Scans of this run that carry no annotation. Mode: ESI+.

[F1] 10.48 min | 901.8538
Peak m/z  int
263.2366  384
289.2520  457
339.2889  630
551.5006  646
552.5048  930
575.5001  411
576.5041  717
577.5164  2550
578.5194  4307
599.4999  2720
600.5038  4960
601.5158  6255
602.5189  10000
603.5316  5357
604.5344  8560
605.5468  1401
606.5502  2749
627.5319  2387
628.5350  5226
866.7626  1319
884.7734  6378
898.9359  730

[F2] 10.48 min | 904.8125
Peak m/z  int
552.5038  261
577.5148  442
578.5196  878
579.5191  352
580.5294  364
599.4966  466
600.5026  970
601.5160  1111
602.5157  2271
603.5275  1869
604.5300  2388
605.5392  1214
606.5440  1327
607.5514  490
627.5289  489
628.5332  1041
629.5431  244
630.5430  381
631.5494  339
887.7825  795
901.8001  250
904.8085  10000

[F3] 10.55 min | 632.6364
Peak m/z  int
135.1208  129
252.2662  176
252.2830  118
264.2676  3958
264.2917  499
282.2848  311
368.4000  142
602.6182  91
614.6223  1193
632.6284  10000

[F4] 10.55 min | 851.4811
Peak m/z  int
239.2357  287
265.2546  163
313.2726  114
549.4849  292
550.4888  190
551.4998  5732
552.5044  2128
575.6871  161
577.5149  10000
578.5197  3276
579.5293  209
580.5311  101
605.5440  142
834.7617  128

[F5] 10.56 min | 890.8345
Peak m/z  int
264.2641  271
566.5320  279
575.5021  499
576.5018  385
577.5134  551
578.5189  859
590.5244  626
591.5254  1417
592.5364  848
593.5450  947
599.5026  556
600.5029  797
602.5163  392
603.5237  1086
604.5362  560
616.5377  269
617.5355  517
625.5068  333
626.5099  443
872.8651  694
873.7705  253
882.7521  10000

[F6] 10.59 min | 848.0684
Peak m/z  int
548.4645  7210
549.4746  2220
549.4895  3330
550.5025  10000
565.5362  3379
574.4760  2270
576.5012  1137
577.5093  4552
591.5453  4606
602.5204  5813

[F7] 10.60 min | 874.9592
Peak m/z  int
165.0903  182
239.2377  169
245.2251  206
263.2430  327
265.2547  308
319.2620  126
339.2839  195
551.5100  190
573.6847  157
575.5020  10000
577.5165  8774
578.5199  121
579.5333  377
600.5299  191
601.5165  9644
603.5341  1500
605.1704  199
857.7555  1408
871.9774  209

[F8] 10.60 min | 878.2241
Peak m/z  int
239.2364  114
265.2524  290
266.2552  129
575.5011  530
576.5048  953
576.6935  121
577.5164  5952
578.5202  10000
579.5311  519
580.5347  819
603.5319  3596
604.5358  7539
605.5454  115
606.5492  191
860.7731  430
875.0135  168

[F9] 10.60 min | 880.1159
Peak m/z  int
265.2515  199
266.2562  216
575.5007  106
576.5037  498
577.5146  2370
578.5205  6708
579.5243  10000
580.5279  8125
581.5381  827
582.5417  633
603.5330  695
604.5356  3556
605.5396  6485
606.5431  5965
607.5582  158
608.5583  155
862.7817  637
877.0221  281

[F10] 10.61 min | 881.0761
Peak m/z  int
265.2553  193
266.2569  183
267.2593  175
576.5094  299
577.5134  1119
578.5173  4371
579.5225  8196
580.5267  10000
581.5323  6015
582.5449  727
583.5471  384
603.5276  260
604.5352  1617
605.5366  5809
606.5419  6711
607.5458  4148
608.6403  137
609.5585  207
863.7823  624
878.0446  154

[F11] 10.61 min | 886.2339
Peak m/z  int
135.1191  208
265.2520  179
339.2858  330
527.4890  280
529.4955  522
545.4880  466
575.5042  165
577.5186  607
597.4937  521
599.5098  688
601.5160  2854
601.6343  236
603.5320  5524
605.5440  525
625.5106  597
629.5470  518
629.6260  363
787.7095  154
867.7841  1091
868.7673  162
878.9962  163
881.7476  10000

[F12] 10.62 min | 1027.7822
Peak m/z  int
121.1029  233
135.1180  251
245.2277  266
247.2399  562
263.2389  379
265.2518  1512
267.2673  215
339.2892  830
341.3040  334
575.5049  977
577.5173  1892
601.5147  6479
603.5299  10000
604.5763  451
605.5455  6846
627.5577  238
629.5477  2893
867.7668  328
885.7823  667
902.7776  269
902.8105  237
967.7614  203

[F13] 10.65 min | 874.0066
Peak m/z  int
339.2872  530
552.5012  826
573.4816  842
573.5010  498
574.4852  2770
575.5016  4075
576.5082  8965
577.5215  1203
578.5229  1102
588.5415  543
591.5325  10000
599.5045  2191
600.5037  5941
601.5123  1071
602.5109  523
602.5289  1137
603.5355  5756
616.6210  714
617.5438  1059
856.7476  2868
856.7823  967
870.7576  3050

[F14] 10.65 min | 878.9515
Peak m/z  int
265.2527  193
266.2567  137
313.2725  139
340.2937  128
575.5016  512
576.5041  1738
577.5150  4756
578.5212  8421
579.5253  10000
580.5348  1901
581.5401  1659
603.5325  1553
604.5370  5793
605.5408  7634
606.5540  312
607.5593  478
861.7804  512
876.0201  324

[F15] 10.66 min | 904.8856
Peak m/z  int
263.2374  150
265.2527  183
339.2884  146
340.2930  146
575.5001  462
576.5043  202
577.5116  390
578.5205  479
579.5249  529
601.5182  1278
602.5212  4419
603.5273  7003
604.5366  8349
605.5410  10000
606.5519  3752
607.5559  4483
629.5500  177
630.5522  592
631.5568  1070
869.7832  239
887.7944  1683
901.9557  348

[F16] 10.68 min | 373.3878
Peak m/z  int
68.0618  643
82.0745  707
95.0890  1521
96.0889  3058
110.1094  8186
120.0909  1282
123.1082  865
137.1191  1370
138.1314  3666
149.1236  10000
150.1340  1911
151.1407  959
152.1517  962
162.1350  3973
163.1411  3984
164.1403  4997
165.1439  1002
177.1782  3115
179.1637  4175
196.0428  3277
290.3001  1329

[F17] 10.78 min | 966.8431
Peak m/z  int
599.4975  182
599.5406  156
605.5415  340
619.5621  462
621.5872  459
623.5198  230
625.5154  327
645.5773  1119
647.5877  378
651.5289  235
667.5615  398
669.5782  256
671.6043  138
772.5848  246
883.7766  347
884.7722  5845
884.8271  484
949.8110  229
949.8348  491
959.8001  740
963.8111  264
966.8425  10000

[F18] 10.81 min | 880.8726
Peak m/z  int
239.2370  132
265.2520  163
266.2552  105
267.2662  116
551.5011  458
552.5062  117
553.5062  117
577.5166  2500
578.5208  7176
579.5262  10000
580.5361  7053
581.5389  7286
605.5483  2283
606.5520  7573
607.5555  9635
609.5715  115
863.7920  329
878.0255  357

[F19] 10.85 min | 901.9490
Peak m/z  int
95.0903  316
339.3036  426
573.4755  443
577.5261  1001
578.5183  1861
599.5101  793
601.5126  5784
601.5450  438
602.5161  10000
603.5336  3972
604.5351  7277
617.5939  345
619.5740  807
627.5191  348
627.5441  696
628.5253  871
628.5567  581
884.7673  3747
884.8096  482
898.9500  416
901.9417  556

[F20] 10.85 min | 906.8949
Peak m/z  int
265.2505  199
576.5071  331
577.5153  2781
578.5205  411
579.5269  399
603.5308  1894
604.5356  6065
605.5422  8480
606.5522  7588
607.5570  10000
608.5668  1370
609.5696  1542
631.5609  189
632.5655  735
633.5745  2819
889.8092  502
903.9573  211

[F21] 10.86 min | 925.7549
Peak m/z  int
597.4877  150
599.4116  100
605.5494  201
625.4943  102
626.5142  384
627.5254  487
651.5309  209
837.6557  237
907.7129  370
909.7798  5693
910.2777  185
925.7520  10000

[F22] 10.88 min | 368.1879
Peak m/z  int
123.1185  2761
131.0781  3796
135.1188  7231
137.1291  2913
145.0987  1998
147.1160  5029
149.1381  2025
161.1341  10000
163.1494  4236
175.1491  6587
179.1880  2220
201.1704  2352
203.1852  7090
205.8702  1190
215.1833  9121
243.2186  1293
243.2307  3879
247.2422  1304
257.2245  1331
285.9304  1403
287.2773  1405
307.9887  4365

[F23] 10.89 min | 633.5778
Peak m/z  int
67.0574  140
107.0891  115
177.1658  59
264.2649  490
264.2867  73
265.0049  1277
265.2716  424
615.5749  221
615.6169  111
633.5776  10000

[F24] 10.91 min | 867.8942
Peak m/z  int
253.2523  159
578.7007  168
579.5336  6055
580.5369  10000
865.0638  164

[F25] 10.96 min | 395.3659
Peak m/z  int
98.9417  470
135.1200  549
140.9857  421
145.1055  854
147.1150  430
159.1166  372
161.1351  1349
173.1362  155
195.0327  165
201.0443  10000
201.1593  503
219.0542  1049
232.9834  1262
377.0618  688
395.3622  5840

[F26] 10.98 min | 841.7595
Peak m/z  int
184.0744  106
217.0177  153
429.3721  72
764.4999  240
776.5520  97
841.7559  10000

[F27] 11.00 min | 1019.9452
Peak m/z  int
135.1130  129
147.1174  336
175.1457  88
203.1831  71
243.2174  86
257.2243  80
369.3494  3130
369.3788  394
578.5411  120
698.6188  176
737.6974  527
825.9928  143
923.7877  303
923.8286  219
934.7890  356
937.7590  153
937.8185  3452
961.8065  533
989.6765  261
1002.8227  491
1002.8867  211
1019.9491  10000

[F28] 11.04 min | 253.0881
Peak m/z  int
59.0643  3643
88.9382  323
114.9539  304
116.9689  7993
134.9801  720
152.9898  307
195.0360  10000
253.0890  1116

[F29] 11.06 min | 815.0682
Peak m/z  int
232.9814  1075
324.8989  246
425.6667  281
427.0096  5454
445.0150  1103
500.9342  509
518.9445  725
603.0284  10000
603.0702  168
620.9914  227
621.0369  7705
621.0920  227
797.0536  6006

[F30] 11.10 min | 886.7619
Peak m/z  int
137.1008  90
165.0911  1925
251.2884  58
428.3616  89
429.3708  1232
458.3990  460
883.9694  55
886.7629  10000

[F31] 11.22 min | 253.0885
Peak m/z  int
59.0646  4265
88.9387  300
114.9536  300
116.9693  8120
134.9790  698
152.9896  301
195.0364  10000
253.0891  823

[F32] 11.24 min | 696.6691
Peak m/z  int
135.1225  188
145.1030  117
147.1183  695
161.1310  399
179.1810  270
201.1664  183
229.1920  183
241.1958  225
243.2150  201
247.2467  279
257.2263  375
259.2423  208
287.2739  479
327.2291  365
327.2455  219
328.2301  994
369.3517  10000
397.3835  1255
579.5123  466
581.5402  3697
694.3786  425

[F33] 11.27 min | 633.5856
Peak m/z  int
71.0888  112
195.0397  247
223.9808  265
565.4471  211
633.5808  10000

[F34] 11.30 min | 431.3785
Peak m/z  int
116.9686  2705
134.9787  617
152.9880  264
166.0986  202
195.0360  7910
237.0827  10000
431.3788  1002

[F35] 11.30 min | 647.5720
Peak m/z  int
97.1035  305
131.0866  266
175.1634  103
187.0375  318
215.1811  227
257.2232  497
259.0624  998
647.5697  10000

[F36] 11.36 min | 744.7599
Peak m/z  int
83.0887  233
97.1023  403
111.1174  285
125.1336  286
139.1495  232
167.1811  255
184.0715  701
279.2363  592
298.2739  604
419.3849  423
447.4921  5269
464.5219  775
503.4797  232
543.5848  413
603.5317  556
615.6041  757
629.6190  259
643.6335  237
703.6338  261
727.5085  279
727.7294  10000
744.7572  9902

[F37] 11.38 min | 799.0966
Peak m/z  int
217.0184  4988
393.0372  303
409.7507  124
411.0452  10000
587.0563  728
605.0739  3152
781.0782  293
799.0992  1394

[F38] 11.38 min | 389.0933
Peak m/z  int
116.9692  3403
134.9791  402
152.9892  266
195.0362  10000
329.0087  181
371.0550  1703

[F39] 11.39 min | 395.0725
Peak m/z  int
116.9708  522
140.9860  2321
159.0013  203
195.0338  562
201.0446  10000
232.9866  614
250.9902  255
395.0689  5483

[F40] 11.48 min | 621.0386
Peak m/z  int
146.8749  371
232.9822  453
324.9044  2798
366.9494  644
414.8248  161
427.0092  8149
444.9936  250
445.0144  250
445.0289  375
451.0142  336
483.8844  261
500.9133  177
576.9908  190
603.0002  291
603.0244  2451
621.0416  10000

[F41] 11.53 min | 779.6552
Peak m/z  int
193.0174  497
209.0135  391
221.0482  1395
222.0462  1211
237.0446  238
238.0410  239
331.2660  352
473.3280  1241
474.3314  3033
474.3728  253
489.3241  257
527.4894  355
611.6428  287
702.5917  308
726.6149  1356
743.4578  5273
744.6209  10000
744.6509  660
762.6098  321
762.6405  935
777.2879  755
779.6561  6348

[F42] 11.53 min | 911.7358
Peak m/z  int
335.2257  83
461.3596  62
594.2708  110
599.4983  65
655.4878  77
658.5127  204
741.6036  158
742.5874  75
771.6066  255
811.6561  143
818.5042  101
823.6400  1492
832.5244  109
848.5809  73
851.5215  73
851.5809  231
864.5703  59
893.7220  1381
894.7278  279
908.8223  76
908.8925  91
911.7274  10000

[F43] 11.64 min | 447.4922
Peak m/z  int
57.0802  2380
59.0650  2422
83.0881  1437
85.1063  1661
97.1013  444
111.1147  1661
116.9682  4626
139.0793  2124
149.0200  550
165.0892  1736
195.0356  7231
253.0932  5015
279.2989  1505
342.0099  833
405.3696  3625
431.0843  5142
447.4955  10000

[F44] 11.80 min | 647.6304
Peak m/z  int
85.1026  59
195.0357  60
217.0204  157
259.0649  344
453.0907  364
453.3345  341
647.6318  10000

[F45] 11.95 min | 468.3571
Peak m/z  int
116.9683  119
188.0418  1207
189.0555  605
191.0766  1521
202.0600  4224
217.0164  811
232.9879  504
257.1080  1235
259.0671  177
274.1146  911
274.1515  820
358.9771  626
383.2285  646
425.3262  454
425.3423  2269
427.0062  909
427.0245  682
468.3542  10000

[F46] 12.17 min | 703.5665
Peak m/z  int
184.0742  653
195.0984  62
247.1327  130
317.2070  163
335.2186  441
509.2975  161
563.4402  312
585.4608  119
603.4689  60
614.4641  199
615.4725  1161
632.4755  179
685.5492  1260
686.5565  169
703.5622  10000

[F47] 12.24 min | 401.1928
Peak m/z  int
105.0293  99
116.9666  280
195.0376  181
207.0693  465
207.1076  233
207.1249  140
217.0189  1214
238.9995  450
269.1040  159
280.9334  623
280.9516  108
289.0680  687
316.9024  173
340.9515  2118
341.0949  2029
342.9445  60
342.9615  120
401.1918  10000

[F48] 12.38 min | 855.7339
Peak m/z  int
573.4858  176
599.4947  325
855.7347  10000

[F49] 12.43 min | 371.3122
Peak m/z  int
88.9381  152
114.9537  198
116.9684  5623
118.9846  219
134.9786  514
152.9884  189
159.0138  252
161.0306  149
182.8397  150
184.8555  586
192.8959  189
195.0357  10000
232.9826  148
252.9548  181
266.9980  334
268.9490  1166
295.0010  253
310.9960  1532
329.0067  3290
353.0432  697
355.0692  559
371.3123  158

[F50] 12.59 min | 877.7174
Peak m/z  int
575.5020  68
577.5197  923
578.5197  1060
579.5341  110
597.4818  125
603.5357  342
604.5327  685
621.4792  57
683.5242  89
801.6395  80
817.5615  65
817.6422  130
859.7180  217
877.7241  10000

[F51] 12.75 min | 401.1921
Peak m/z  int
105.0262  74
149.0252  133
164.9185  139
195.0327  152
207.0549  104
207.0704  312
207.0981  208
207.1095  104
217.0172  1172
238.9998  923
259.0710  175
269.1081  564
280.9295  606
289.0674  707
296.9541  249
318.9788  323
326.9896  131
340.9479  4175
340.9902  468
341.0923  1670
342.9520  536
401.1931  10000

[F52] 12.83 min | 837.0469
Peak m/z  int
393.0339  1229
448.9922  7324
467.0033  112
603.0280  110
643.0206  4875
819.0385  10000
837.0475  1505

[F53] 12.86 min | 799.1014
Peak m/z  int
217.0174  5518
393.0368  259
411.0456  10000
587.0512  2207
605.0729  3313
781.0773  1019
799.1014  1539

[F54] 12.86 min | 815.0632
Peak m/z  int
146.8760  150
217.0161  150
232.9824  214
324.9105  509
427.0115  5991
445.0193  523
500.9214  181
516.9257  184
518.9380  281
560.9833  269
603.0275  10000
603.9851  112
619.0383  127
621.0380  9917
797.0552  5845
812.5062  113
815.0675  4800

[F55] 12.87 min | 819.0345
Peak m/z  int
217.0197  217
393.0404  3330
430.9952  713
449.0098  520
603.0269  1084
605.0828  482
607.0133  967
607.0490  242
609.0362  363
624.9887  1931
625.0259  1042
625.0367  858
627.0086  1351
633.5825  247
670.8535  254
673.9169  382
731.0494  530
736.9692  266
756.8885  540
800.9794  416
801.0565  1422
819.0336  10000

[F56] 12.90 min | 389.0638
Peak m/z  int
116.9689  3584
134.9792  508
152.9890  268
195.0365  10000
329.0084  176
371.0546  2239
389.0642  761

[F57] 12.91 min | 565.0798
Peak m/z  int
116.9695  403
195.0362  2878
268.9494  393
295.0011  124
310.9971  624
329.0074  1559
353.0431  315
371.0540  10000
565.0812  858

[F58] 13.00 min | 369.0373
Peak m/z  int
116.9691  2413
128.9686  338
154.9824  1481
157.0009  559
193.0188  826
195.0403  6230
293.0103  1527
308.9836  4707
326.9954  7529
369.0382  10000

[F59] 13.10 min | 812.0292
Peak m/z  int
355.8760  126
441.9873  1121
515.8965  360
531.8918  244
575.9523  281
618.0038  10000
812.0311  3027

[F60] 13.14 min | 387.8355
Peak m/z  int
116.9621  2529
152.9877  362
192.8825  1624
195.0363  10000
196.0388  2455

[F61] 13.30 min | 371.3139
Peak m/z  int
88.9388  267
114.9531  197
116.9687  5479
118.9839  277
129.0546  109
134.9784  440
152.9886  144
159.0151  263
161.0295  227
182.8378  113
184.8559  578
192.8970  197
195.0355  10000
232.9802  204
252.9552  265
268.9492  1244
293.0019  128
295.0009  315
310.9965  1411
329.0064  2872
353.0432  845
371.3190  193

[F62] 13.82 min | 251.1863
Peak m/z  int
59.0530  616
59.0642  2465
121.0283  686
128.9685  506
146.8759  702
148.8883  217
149.0233  7612
149.0593  490
154.9322  942
172.9455  352
177.0560  1245
193.0195  743
196.9649  7129
205.1194  510
214.9570  1437
223.9766  10000
232.9894  1224
233.1169  408
251.1845  3247

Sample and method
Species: Homo sapiens
Sample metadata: material: plasma; method: QTOF positive mode
Study: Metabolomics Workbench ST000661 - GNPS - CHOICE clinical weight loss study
